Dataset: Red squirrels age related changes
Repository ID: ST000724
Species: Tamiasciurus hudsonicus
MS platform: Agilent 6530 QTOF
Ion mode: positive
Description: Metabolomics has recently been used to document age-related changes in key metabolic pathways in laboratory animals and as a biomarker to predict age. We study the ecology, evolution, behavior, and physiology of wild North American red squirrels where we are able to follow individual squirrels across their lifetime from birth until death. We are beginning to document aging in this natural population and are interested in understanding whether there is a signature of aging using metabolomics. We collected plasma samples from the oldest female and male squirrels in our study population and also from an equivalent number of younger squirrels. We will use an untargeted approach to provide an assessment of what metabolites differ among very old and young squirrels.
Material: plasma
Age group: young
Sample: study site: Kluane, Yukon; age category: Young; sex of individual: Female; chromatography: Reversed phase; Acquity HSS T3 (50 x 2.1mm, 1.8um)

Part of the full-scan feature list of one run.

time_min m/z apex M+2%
0.19 158.964 3.3e3 -
0.50 140.998 5.7e3 -
0.50 81.521 2.2e3 -
0.50 115.960 2.1e3 -
0.51 214.918 7.6e3 -
0.51 145.955 6.5e3 -
0.51 99.972 6.3e3 -
0.51 186.982 5.8e3 -
0.51 130.967 4.3e3 -
0.51 142.979 3.6e3 -
0.51 255.944 2.7e3 -
0.51 128.017 2.6e3 -
0.51 198.941 2.3e3 -
0.51 101.965 2.2e3 -
0.52 147.113 6.8e3 -
0.53 288.922 8.2e3 -
0.53 152.947 7.9e3 -
0.53 424.897 4.0e3 -
0.53 64.016 2.1e3 -
0.55 608.875 3.7e3 -
0.56 676.858 6.2e3 -
0.56 847.329 2.2e3 -
0.57 668.869 1.0e4 -
0.57 744.844 1.0e4 -
0.57 718.838 9.8e3 -
0.57 582.863 9.8e3 11
0.57 514.875 9.8e3 -
0.57 174.938 9.4e3 -
0.57 778.836 9.3e3 -
0.57 786.825 9.1e3 -
0.57 812.831 8.8e3 -
0.57 880.820 8.7e3 -
0.57 846.824 8.5e3 -
0.57 854.813 8.4e3 -
0.57 106.951 8.3e3 -
0.57 710.848 8.1e3 -
0.57 922.800 7.8e3 -
0.57 914.812 7.2e3 -
0.57 948.805 7.1e3 -
0.57 310.913 6.7e3 -
0.57 990.787 6.5e3 -
0.57 907.326 6.3e3 -
0.57 982.797 5.8e3 -
0.57 771.347 5.6e3 -
0.57 975.309 5.5e3 -
0.57 805.342 5.2e3 -
0.57 873.332 4.9e3 -
0.57 839.336 4.7e3 -
0.57 941.318 4.6e3 -
0.57 703.365 4.6e3 -
0.57 737.358 4.4e3 -
0.57 642.860 3.1e3 -
0.57 779.340 2.6e3 -
0.57 752.834 2.6e3 -
0.57 813.329 2.6e3 -
0.57 975.117 2.6e3 -
0.57 669.369 2.6e3 -
0.57 952.149 2.5e3 -
0.57 881.320 2.5e3 -
0.57 745.345 2.5e3 -
0.57 600.880 2.5e3 -
0.57 997.479 2.4e3 -
0.57 949.304 2.4e3 -
0.57 983.300 2.3e3 -
0.57 650.850 7.8e3 -
0.57 220.105 7.2e3 -
0.57 219.083 4.7e3 -
0.57 258.899 3.4e3 -
0.57 288.093 2.5e3 -
0.57 915.310 2.4e3 -
0.57 122.924 2.1e3 -
0.59 120.003 8.0e3 -
0.59 175.118 3.7e3 -
0.60 150.013 1.1e4 -
0.60 148.003 4.9e3 -
0.60 169.985 4.9e3 -
0.60 156.075 2.4e3 -
0.60 128.032 2.3e3 -
0.61 164.029 4.1e3 -
0.62 120.066 7.7e3 -
0.67 147.075 6.7e3 -
0.67 134.079 3.3e3 -
0.68 365.106 9.6e3 -
0.68 170.116 4.6e3 -
0.68 128.107 4.5e3 -
0.68 160.095 3.7e3 -
0.68 175.107 3.3e3 -
0.68 293.242 2.4e3 -
0.68 129.055 2.1e3 -
0.69 117.105 6.5e3 -
0.69 286.123 2.2e3 -
0.70 194.117 1.0e4 -
0.70 84.082 7.3e3 -
0.70 140.068 5.8e3 -
0.70 298.084 3.8e3 -
0.70 247.045 3.1e3 -
0.70 74.024 2.1e3 -
0.70 55.056 2.1e3 -
0.71 276.103 7.7e3 -
0.72 178.123 1.0e4 -
